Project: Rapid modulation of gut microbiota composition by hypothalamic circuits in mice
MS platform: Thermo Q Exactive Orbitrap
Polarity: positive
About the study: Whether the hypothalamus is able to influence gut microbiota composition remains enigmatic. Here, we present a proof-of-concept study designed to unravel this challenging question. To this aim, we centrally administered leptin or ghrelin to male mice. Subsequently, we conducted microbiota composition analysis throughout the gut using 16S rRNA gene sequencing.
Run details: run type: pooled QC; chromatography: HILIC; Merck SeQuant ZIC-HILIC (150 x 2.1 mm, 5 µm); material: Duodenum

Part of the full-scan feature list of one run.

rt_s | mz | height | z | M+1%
841 | 148.935 | 2.2e4 | - | -
841 | 348.310 | 2.2e4 | - | -
850 | 359.265 | 1.6e5 | - | -
850 | 220.093 | 1.1e5 | - | -
850 | 460.313 | 1.0e5 | - | -
850 | 114.034 | 1.0e5 | - | -
850 | 456.293 | 6.9e4 | - | -
850 | 228.128 | 5.8e4 | - | -
850 | 370.052 | 4.0e4 | - | -
850 | 175.087 | 3.9e4 | - | -
850 | 128.143 | 3.9e4 | - | -
850 | 208.949 | 2.9e4 | - | -
850 | 304.894 | 2.4e4 | - | -
850 | 310.310 | 2.3e4 | - | -
854 | 115.063 | 4.8e5 | - | -
854 | 83.058 | 4.4e5 | - | -
854 | 114.062 | 3.2e5 | - | -
854 | 148.993 | 2.2e5 | - | -
854 | 142.948 | 1.7e5 | - | -
854 | 69.045 | 1.6e5 | - | -
854 | 192.944 | 1.2e5 | - | -
854 | 95.057 | 5.0e4 | - | -
854 | 149.071 | 3.4e4 | - | -
854 | 243.941 | 3.3e4 | - | -
854 | 441.245 | 3.3e4 | - | -
854 | 167.922 | 3.2e4 | - | -
854 | 181.014 | 3.1e4 | - | -
854 | 250.972 | 2.9e4 | - | -
854 | 142.098 | 2.8e4 | - | -
854 | 277.922 | 2.6e4 | - | -
854 | 144.138 | 2.5e4 | - | -
854 | 191.928 | 2.4e4 | - | -
854 | 171.076 | 2.3e4 | - | -
854 | 100.051 | 2.2e4 | - | -
857 | 227.925 | 5.3e4 | - | -
857 | 121.974 | 5.0e4 | - | -
857 | 370.208 | 4.9e4 | - | -
857 | 208.918 | 4.5e4 | - | -
857 | 115.072 | 4.2e4 | - | -
857 | 196.004 | 3.8e4 | - | -
857 | 234.956 | 3.5e4 | - | -
857 | 156.964 | 3.2e4 | - | -
857 | 226.936 | 2.7e4 | - | -
857 | 65.013 | 2.4e4 | - | -
857 | 155.974 | 2.3e4 | - | -
857 | 166.098 | 2.2e4 | - | -
857 | 250.903 | 2.1e4 | - | -
857 | 158.093 | 2.1e4 | - | -
860 | 342.156 | 1.2e5 | - | -
860 | 108.057 | 6.3e4 | - | -
860 | 172.956 | 4.0e4 | - | -
860 | 183.975 | 3.6e4 | - | -
866 | 269.161 | 2.1e5 | - | -
866 | 340.197 | 1.4e5 | - | -
866 | 373.256 | 6.9e4 | - | -
866 | 165.925 | 6.0e4 | - | -
866 | 241.002 | 5.7e4 | - | -
866 | 533.327 | 5.4e4 | - | -
866 | 201.976 | 3.5e4 | - | -
866 | 520.332 | 2.3e4 | - | -
866 | 227.916 | 2.2e4 | - | -
866 | 140.071 | 2.0e4 | - | -
870 | 107.967 | 6.2e5 | - | -
870 | 287.117 | 3.5e5 | - | -
870 | 181.988 | 1.6e5 | - | -
870 | 209.946 | 1.2e5 | - | -
870 | 158.964 | 1.2e5 | - | -
870 | 123.941 | 1.2e5 | - | -
870 | 199.975 | 9.3e4 | - | -
870 | 142.939 | 7.3e4 | - | -
870 | 82.945 | 3.7e4 | - | -
870 | 135.003 | 2.6e4 | - | -
873 | 183.965 | 3.9e4 | - | -
873 | 164.921 | 3.5e4 | - | -
873 | 201.991 | 2.4e4 | - | -
876 | 90.091 | 9.5e5 | - | -
876 | 141.113 | 8.1e5 | - | -
876 | 114.062 | 2.9e5 | - | -
876 | 384.772 | 1.7e5 | - | -
876 | 326.182 | 5.5e4 | - | -
876 | 152.022 | 4.7e4 | - | -
876 | 145.108 | 3.2e4 | - | -
876 | 376.320 | 3.0e4 | - | -
876 | 634.539 | 2.3e4 | - | -
876 | 142.050 | 2.3e4 | - | -
876 | 81.049 | 2.1e4 | - | -
879 | 67.042 | 4.2e5 | 1 | 6
879 | 66.034 | 2.4e5 | - | -
879 | 114.063 | 2.1e5 | - | -
879 | 304.032 | 5.9e4 | - | -
879 | 108.057 | 5.8e4 | - | -
879 | 607.229 | 4.1e4 | - | -
879 | 209.138 | 2.2e4 | - | -
879 | 95.085 | 2.0e4 | - | -
882 | 389.121 | 8.6e5 | 1 | 10
882 | 84.057 | 4.7e5 | - | -
882 | 184.067 | 2.8e5 | - | -
882 | 185.071 | 1.7e5 | - | -
882 | 297.588 | 1.5e5 | - | -
882 | 572.187 | 1.5e5 | - | -
